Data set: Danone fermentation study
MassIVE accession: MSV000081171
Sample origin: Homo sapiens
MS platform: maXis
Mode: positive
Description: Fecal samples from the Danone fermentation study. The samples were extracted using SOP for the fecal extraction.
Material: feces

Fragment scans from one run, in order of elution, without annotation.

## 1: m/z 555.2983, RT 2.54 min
89.0601 9
103.0504 8
132.0988 7
155.0319 7
155.0646 13
163.0740 9
185.1148 9
193.0798 8
207.1024 8
213.1211 7
239.0924 7
265.1149 8
267.1201 12
267.1561 11
268.1531 18
285.0238 18
287.0165 8
293.1312 8
305.1099 8
309.1256 9
313.1442 9
327.1502 8
331.1518 17
337.1052 140
338.1074 22
349.0858 8
395.0728 9
395.7062 8
469.2065 7
479.1615 8
533.1578 8
537.1874 12
552.1537 8
553.1545 9
553.2621 8
555.2996 999

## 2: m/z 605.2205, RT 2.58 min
131.0458 45
149.0654 57
156.0079 78
171.0619 56
177.0404 47
204.1001 62
213.1239 42
249.1204 67
260.0755 56
262.0603 44
268.1318 44
287.0273 61
289.1056 45
289.1422 104
293.1280 62
317.1401 59
323.0869 57
337.1043 59
340.1824 47
343.1167 65
365.1384 205
397.0828 82
447.1053 57
449.1753 44
463.6791 64
494.1258 44
506.3103 44
523.0771 48
556.6839 48
568.9623 44
591.1967 75
601.5792 50
602.2096 79
602.2815 44
603.2218 65
605.2242 999

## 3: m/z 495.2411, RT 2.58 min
86.0950 59
109.1051 69
137.0656 93
141.0346 54
151.0342 54
159.0778 56
181.0524 128
186.9800 80
187.0733 97
201.0844 52
210.0598 63
211.0777 61
235.1097 74
237.0876 59
241.0938 61
254.1192 50
256.1335 56
277.1219 50
279.1377 74
295.1374 176
296.1313 106
301.0544 54
314.1356 52
339.1097 74
362.0901 54
367.0933 61
386.1276 52
430.0864 63
435.1898 54
437.2431 119
451.1844 84
452.2672 61
476.2231 80
492.2160 59
493.2296 215
495.2366 999

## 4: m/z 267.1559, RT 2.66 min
79.0222 115
84.0810 63
93.0675 65
97.0656 49
99.0428 105
123.0848 53
126.0884 65
127.0679 55
136.0397 61
139.0717 59
141.0720 55
142.0615 55
145.0980 39
148.0958 67
150.0735 73
167.1043 45
169.0826 73
174.0005 53
175.0193 41
179.0571 49
182.9967 47
187.1122 43
193.0310 47
194.0570 67
197.0153 49
207.0946 41
212.0750 53
213.1400 67
215.0673 55
237.1208 61
238.1035 49
247.9993 49
249.1158 53
250.0620 57
265.1344 67
267.1550 999

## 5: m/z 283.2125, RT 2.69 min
112.0859 873
113.0869 87
123.0396 27
252.0602 29
283.2120 999

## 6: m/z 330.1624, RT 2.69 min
89.0598 23
116.0685 17
137.0574 13
137.0997 20
145.0143 15
149.0581 154
154.0533 15
155.1082 28
158.0894 18
175.0449 17
175.1189 14
189.0379 13
190.0383 18
196.0853 12
207.0540 31
211.0912 15
225.0916 13
233.0682 22
245.1535 16
250.0739 14
251.0798 31
253.1180 14
257.1693 13
263.0800 14
275.1096 19
277.0895 15
285.1092 22
286.1377 22
287.1228 25
293.0935 17
308.1098 15
308.1495 145
309.1519 27
311.0998 15
311.1298 14
330.1611 999

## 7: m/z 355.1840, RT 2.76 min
89.0600 31
124.0569 10
125.0580 13
127.0844 7
137.0516 8
147.0793 12
148.0592 9
152.0560 8
155.0564 10
173.0803 7
177.1076 11
221.1434 9
249.0922 7
262.1032 10
265.0236 8
265.0919 7
265.1313 7
305.1545 13
329.2273 7
330.6740 7
340.2098 8
345.6945 10
346.1596 12
347.6573 7
352.1718 7
352.6765 52
353.1774 103
353.2232 13
353.6747 26
355.1848 999

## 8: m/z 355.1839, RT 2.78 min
89.0618 17
96.0167 11
96.0487 15
110.0689 16
133.0428 12
133.0843 42
137.0610 12
157.1204 13
158.9953 14
160.1011 15
173.0924 13
188.0707 20
217.1098 12
225.0647 14
233.1539 17
235.0078 20
239.1626 13
249.2934 16
253.0868 12
263.0786 14
266.0251 11
273.0661 18
276.1322 18
280.0928 16
294.0268 11
296.1265 13
318.2892 13
335.1793 13
352.1682 16
352.3686 16
352.6814 15
352.9455 16
353.1762 113
353.6730 33
355.1835 999

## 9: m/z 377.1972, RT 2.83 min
89.0602 25
133.0881 12
172.0941 5
181.0399 9
194.1052 5
207.0586 7
225.1191 5
251.0761 8
280.1260 6
317.1606 8
330.6572 9
344.1927 6
349.1842 13
350.1931 8
352.6824 10
361.1845 9
366.2023 6
366.7082 15
374.6902 62
375.1892 63
375.6898 18
377.1973 999

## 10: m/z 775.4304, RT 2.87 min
89.0594 6
133.0858 7
771.4790 13
772.4820 6
775.4312 999

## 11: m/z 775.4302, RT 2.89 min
133.0856 8
754.4552 6
771.4799 20
772.4827 13
775.4310 999

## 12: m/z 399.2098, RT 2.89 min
89.0595 42
133.0856 24
134.0899 7
144.0775 6
145.0872 5
172.0888 6
173.0795 6
177.1122 7
217.1055 7
261.1322 6
317.1577 8
349.1851 12
361.1818 12
366.2079 5
374.6968 8
388.2205 32
388.7199 17
393.2107 10
396.2023 8
396.7037 128
397.2031 41
397.7061 9
399.2101 999

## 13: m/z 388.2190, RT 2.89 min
87.0417 82
89.0592 999
101.0592 105
107.0703 44
131.0692 35
133.0853 579
144.0757 44
145.0848 87
150.0737 34
166.0911 33
172.0895 43
173.0787 53
177.1121 144
178.1169 46
194.1016 39
203.1065 51
217.1015 47
247.1320 63
261.1306 52
269.1477 49
291.1495 37
305.1583 124
317.1548 67
349.1833 213
361.1830 101
362.1844 36
388.2180 164

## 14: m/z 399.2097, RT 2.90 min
89.0597 39
129.0524 6
133.0856 39
150.0775 8
177.1118 11
181.0949 7
188.1003 5
189.0422 6
225.1229 6
291.1626 9
317.1555 8
349.1830 7
350.1839 5
357.1963 5
361.1907 9
375.1965 6
388.2172 36
388.7274 21
389.2151 14
393.2087 12
396.2043 10
396.7023 104
397.1539 5
397.2069 40
397.7050 16
399.2098 999

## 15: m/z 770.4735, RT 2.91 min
87.0458 50
89.0591 263
90.0619 23
101.0613 25
102.0623 17
131.0665 57
133.0850 325
134.0894 41
135.0941 24
145.0879 52
163.1664 17
177.1091 142
178.1160 29
180.1012 23
187.0951 28
215.1228 33
233.1409 30
245.1160 16
289.1533 17
327.2070 16
337.0176 19
370.1076 16
396.1940 16
401.1331 16
438.1950 16
455.1751 17
489.6556 17
548.1039 17
555.6244 16
632.6496 17
645.3120 19
753.4515 232
754.4595 54
755.4553 52
756.4543 24
770.4753 999

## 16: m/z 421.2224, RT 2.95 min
89.0597 76
90.0630 6
101.0588 17
133.0855 41
167.0677 11
177.1128 13
181.0947 10
188.1039 6
189.1109 6
205.0830 10
207.0607 5
217.1018 7
233.0760 28
247.1336 7
261.1266 9
269.1491 9
291.1587 6
305.1595 11
313.1711 6
317.1521 12
349.1810 12
361.1842 12
383.1673 12
393.2063 21
396.7049 10
401.1765 23
405.2109 12
410.2321 45
410.7332 34
411.2343 8
418.2110 26
418.7164 132
419.2175 40
419.7170 9
421.2224 999

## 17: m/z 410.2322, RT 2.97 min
87.0420 72
89.0599 999
90.0631 77
101.0585 97
107.0697 46
131.0671 45
133.0858 719
144.0760 50
145.0850 80
166.0911 60
173.0779 58
177.1132 152
194.1044 91
203.1106 91
217.1047 43
221.1341 42
225.1212 93
239.1547 64
247.1340 43
261.1241 45
291.1575 46
295.1693 40
305.1578 180
317.1540 42
335.1969 58
349.1784 140
355.2159 43
361.1828 178
393.2112 228
394.2123 57
399.2473 46
399.7415 64
405.2068 89
406.2147 55
408.2017 45
410.2299 280

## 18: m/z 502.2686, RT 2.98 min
89.0603 78
133.0828 54
134.0887 17
163.0318 13
164.0550 16
177.1163 21
193.0394 16
211.0504 17
217.1076 18
235.0430 11
243.1299 15
261.1189 18
263.1198 20
265.1365 17
266.1454 11
306.1689 14
328.1798 15
339.6920 12
349.6909 14
361.1837 17
407.1939 14
415.7132 15
469.7592 17
474.7740 13
485.1835 12
491.2726 81
491.7897 30
492.2658 14
499.2606 295
499.7610 122
500.2110 12
500.2708 72
502.2683 999

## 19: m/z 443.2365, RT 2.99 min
87.0435 5
89.0600 63
101.0594 6
133.0855 47
145.0854 6
177.1126 17
207.0539 10
217.1054 6
225.1220 7
261.1293 11
305.1550 7
349.1811 14
361.1837 8
388.2162 5
393.2094 19
405.2104 12
418.7133 9
432.2451 60
432.7485 38
433.2471 11
437.2356 15
440.2274 45
440.7291 110
441.2293 34
441.7362 9
443.2360 999

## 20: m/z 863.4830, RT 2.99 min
133.0865 10
177.1105 6
859.5325 18
860.5311 9
863.4841 999

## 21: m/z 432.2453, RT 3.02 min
87.0449 55
89.0594 999
102.0667 32
133.0856 705
134.0863 74
144.0788 52
159.0801 52
161.0974 34
172.0760 40
177.1116 243
178.1205 36
181.0995 45
188.1044 47
189.1105 33
203.1117 32
217.1042 40
225.1238 47
261.1288 44
269.1539 47
291.1615 37
305.1610 39
313.1795 44
349.1829 115
361.1844 56
371.2252 40
393.2111 132
394.2151 59
399.2453 34
405.2076 44
410.2268 58
421.2555 105
430.1573 43
432.2469 139

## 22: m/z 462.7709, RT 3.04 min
89.0596 832
101.0583 63
133.0848 691
134.0890 64
177.1103 199
194.1048 70
203.1085 56
207.0525 75
217.1054 89
225.1211 96
247.1356 74
251.0794 88
261.1284 62
269.1489 64
277.0938 74
291.1618 70
305.1592 90
313.1772 80
349.1836 157
361.1814 78
393.2070 208
394.2157 60
405.2078 112
432.2491 84
437.2387 178
440.2287 105
443.2673 210
443.7703 68
449.2356 94
451.7784 73
454.2598 999
454.7605 584
455.2620 147

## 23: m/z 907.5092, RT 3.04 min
133.0839 8
903.5537 17
904.5599 7
907.5078 999

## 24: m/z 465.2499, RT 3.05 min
89.0600 68
101.0586 6
133.0855 51
134.0887 6
145.0854 5
172.0902 6
177.1113 22
203.1063 5
207.0527 7
217.1050 7
225.1232 10
247.1368 8
261.1295 7
269.1497 6
291.1607 9
305.1551 10
313.1735 11
335.1891 5
349.1818 12
361.1830 7
393.2095 16
405.2108 10
432.2455 5
437.2357 19
440.2270 6
449.2384 12
454.2576 95
454.7614 42
455.2629 14
462.2407 135
462.7430 108
463.2449 36
463.7461 8
465.2504 999

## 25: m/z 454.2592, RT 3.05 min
87.0451 75
89.0598 999
90.0622 42
101.0585 96
107.0700 39
133.0854 859
144.0761 49
145.0847 96
166.0896 75
172.0906 38
177.1117 279
181.0959 66
189.1125 45
194.1000 46
203.1107 53
217.1028 78
221.1381 44
225.1240 36
247.1353 38
261.1310 89
269.1475 41
283.1740 37
291.1618 48
305.1575 88
349.1824 124
350.1884 34
361.1854 79
393.2097 178
394.2130 41
405.2117 109
432.2463 41
437.2356 155
443.2700 92
443.7710 42
449.2356 140
454.2589 234

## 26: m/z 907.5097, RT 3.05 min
89.0600 5
133.0865 7
177.1107 7
903.5536 16
904.5580 17
907.5104 999

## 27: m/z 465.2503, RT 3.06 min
89.0599 51
133.0857 49
177.1118 15
207.0540 7
217.1033 7
221.1436 5
225.1255 6
233.0714 7
247.1367 12
251.0799 6
261.1325 11
269.1465 8
291.1603 7
305.1579 13
335.1895 7
349.1814 13
361.1856 8
393.2080 19
405.2144 13
410.2397 7
432.2496 5
437.2349 23
440.2279 7
449.2326 5
454.2582 90
454.7617 45
455.2626 21
462.2413 140
462.7412 105
463.2452 38
463.7449 11
465.2503 999

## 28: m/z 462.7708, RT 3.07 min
89.0592 999
101.0611 93
133.0850 929
166.0884 67
173.0775 61
177.1105 188
188.1009 62
221.1353 63
225.1240 92
233.0690 90
251.0851 61
261.1316 133
269.1442 65
291.1608 86
305.1572 175
335.1903 61
349.1813 147
357.2047 65
361.1843 105
393.2092 144
419.2216 61
432.2445 155
437.2354 167
440.2305 94
443.2653 172
443.7663 142
449.2411 157
454.2570 743
454.7643 524
455.2586 58
455.7713 80

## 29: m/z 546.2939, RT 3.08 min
89.0589 49
131.0683 16
133.0856 56
163.0271 14
176.0571 15
177.1136 24
207.0518 20
261.1302 18
306.1613 17
337.1030 79
338.1085 20
349.2023 18
361.1849 18
365.1330 13
379.2000 13
385.1905 19
393.2041 26
425.1528 14
449.2402 15
479.2483 24
504.2000 15
521.2734 19
523.2734 24
531.0555 13
535.2403 14
535.2990 113
535.8019 79
536.2811 15
536.3157 43
543.2899 182
543.7851 88
544.2928 70
544.7894 29
546.2960 999

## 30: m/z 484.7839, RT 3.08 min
89.0595 917
101.0596 63
133.0854 802
145.0850 64
177.1112 293
203.1085 74
207.0526 86
217.1026 101
221.1385 74
225.1212 69
233.0722 69
247.1355 64
269.1467 99
277.0946 88
291.1612 95
305.1585 102
313.1735 83
349.1829 150
393.2080 173
405.2085 71
437.2345 245
438.2410 73
449.2328 162
454.2621 66
462.2393 111
465.2786 128
473.8011 61
476.2715 999
476.7730 637
477.2769 188
481.2624 140

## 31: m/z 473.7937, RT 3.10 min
87.0431 48
89.0599 999
90.0627 55
101.0592 79
131.0699 36
133.0854 899
134.0895 58
144.0798 36
145.0854 69
155.0993 37
173.0790 41
177.1113 300
188.1028 43
189.1126 41
195.1213 39
203.1084 37
214.1269 39
217.1025 95
221.1390 44
225.1180 48
236.1427 43
239.1468 67
261.1324 46
269.1475 43
283.1733 40
305.1556 82
349.1821 99
361.1785 41
371.2274 38
393.2079 97
405.2056 99
437.2333 155
449.2345 81
450.2410 42
465.2816 224
465.7836 67

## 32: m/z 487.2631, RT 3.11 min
87.0437 8
89.0597 63
107.0704 8
133.0855 54
166.0766 8
177.1094 27
181.0468 14
188.1034 9
207.0521 8
233.0738 15
247.1318 9
251.0809 8
291.1543 9
305.1585 8
313.1716 8
349.1746 11
361.1703 9
393.2089 18
405.2038 8
432.2408 12
437.2321 21
438.2381 8
449.2396 11
476.2687 101
476.7723 27
477.2673 13
481.2595 12
482.2635 9
484.2560 176
484.7572 84
485.2574 68
487.2637 999

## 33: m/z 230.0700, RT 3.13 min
77.0391 57
95.0482 26
100.9892 17
105.0336 493
106.0368 91
145.0151 24
149.0601 167
150.0628 102
151.0664 17
160.9891 81
163.0255 45
164.0313 17
179.0007 121
181.0388 91
197.0126 215
207.0515 36
212.1009 19
215.0228 407
216.0237 28
225.0623 39
230.0696 999

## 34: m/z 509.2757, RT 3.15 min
89.0595 56
133.0855 65
134.0904 5
177.1120 29
188.1016 6
194.0999 5
238.1302 5
251.0765 5
261.1298 8
269.1491 8
305.1564 7
313.6764 5
349.1819 13
393.2107 13
405.2079 10
437.2375 17
476.2726 10
481.2618 15
493.2599 10
498.2865 112
498.7867 58
499.2863 18
506.2673 117
506.7712 82
507.2700 37
507.7728 7
509.2767 999

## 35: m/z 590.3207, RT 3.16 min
87.0427 14
89.0594 40
133.0855 48
134.0894 8
177.1085 12
180.1053 8
207.0571 12
217.1004 8
221.1355 13
261.1332 19
306.1661 16
328.1828 8
349.1824 13
361.1767 8
393.2085 17
394.2096 12
437.2393 16
467.2526 8
481.2686 11
548.8124 8
557.3190 10
578.3217 13
578.8239 28
579.3296 116
579.8328 95
580.3329 34
587.3115 194
587.8186 106
588.3154 39
588.3376 39
590.3210 999

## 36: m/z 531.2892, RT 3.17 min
89.0598 61
133.0856 45
166.0910 7
177.1118 23
189.0442 8
207.0500 7
217.1033 7
221.1348 7
233.0699 7
251.0797 7
269.1433 10
291.1674 13
305.1602 9
317.1594 7
349.1824 15
393.2080 26
394.2145 11
405.2063 6
437.2402 20
449.2376 17
476.2754 9
481.2617 17
493.2606 22
498.2886 11
498.7849 7
506.2706 8
520.3015 85
520.7994 71
521.3026 16
521.8084 8
528.2817 155
528.7832 86
529.2845 48
531.2899 999

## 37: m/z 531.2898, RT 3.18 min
89.0596 47
133.0858 52
177.1118 22
247.1365 5
261.1306 6
269.1473 7
291.1594 6
305.1551 6
349.1823 8
393.2099 13
437.2352 12
449.2347 9
476.2701 5
481.2615 14
493.2629 8
498.2873 6
520.2988 93
520.8016 74
521.3022 21
525.2914 7
528.2804 134
528.7861 70
529.2860 31
529.7829 9
531.2899 999

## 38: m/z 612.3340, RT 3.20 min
89.0596 64
133.0849 48
177.1129 34
207.0531 13
221.1394 8
261.1317 18
267.1581 8
305.1566 18
337.1013 10
345.1816 18
349.1824 17
365.1339 10
367.2095 8
393.2141 20
437.2023 10
437.2391 17
486.2638 11
579.3286 8
599.3062 9
600.3262 14
600.8345 19
601.3453 114
601.8441 91
602.3505 27
608.8210 15
609.3251 180
609.8306 92
610.3339 68
610.8279 22
612.3328 999

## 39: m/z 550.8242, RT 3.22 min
89.0592 459
101.0589 61
133.0856 575
145.0858 48
166.0881 47
177.1115 267
207.0547 53
221.1348 45
251.0802 67
269.1503 53
277.0933 54
283.1740 53
291.1598 58
305.1577 104
335.1869 57
337.1041 115
338.1103 92
349.1827 66
393.2062 137
437.2351 166
449.2383 58
481.2607 159
493.2634 103
520.2925 53
525.2866 160
531.3275 60
531.8149 69
537.2891 70
539.8357 85
540.3374 97
542.3137 999
542.8180 506
543.3126 163

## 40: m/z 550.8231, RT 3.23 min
89.0591 556
133.0858 577
134.0894 81
145.0833 56
177.1125 246
207.0515 68
217.1031 61
221.1393 85
225.1193 51
251.0821 58
269.1475 65
305.1555 105
313.1660 71
337.1049 122
338.1044 98
349.1826 72
357.1982 71
393.2102 105
405.2034 69
437.2370 152
449.2393 64
481.2655 166
493.2657 88
520.2986 121
520.7996 63
525.2868 139
531.3141 87
531.8208 53
537.2897 142
539.8367 137
540.3337 87
542.3117 999
542.8151 555
543.3173 188
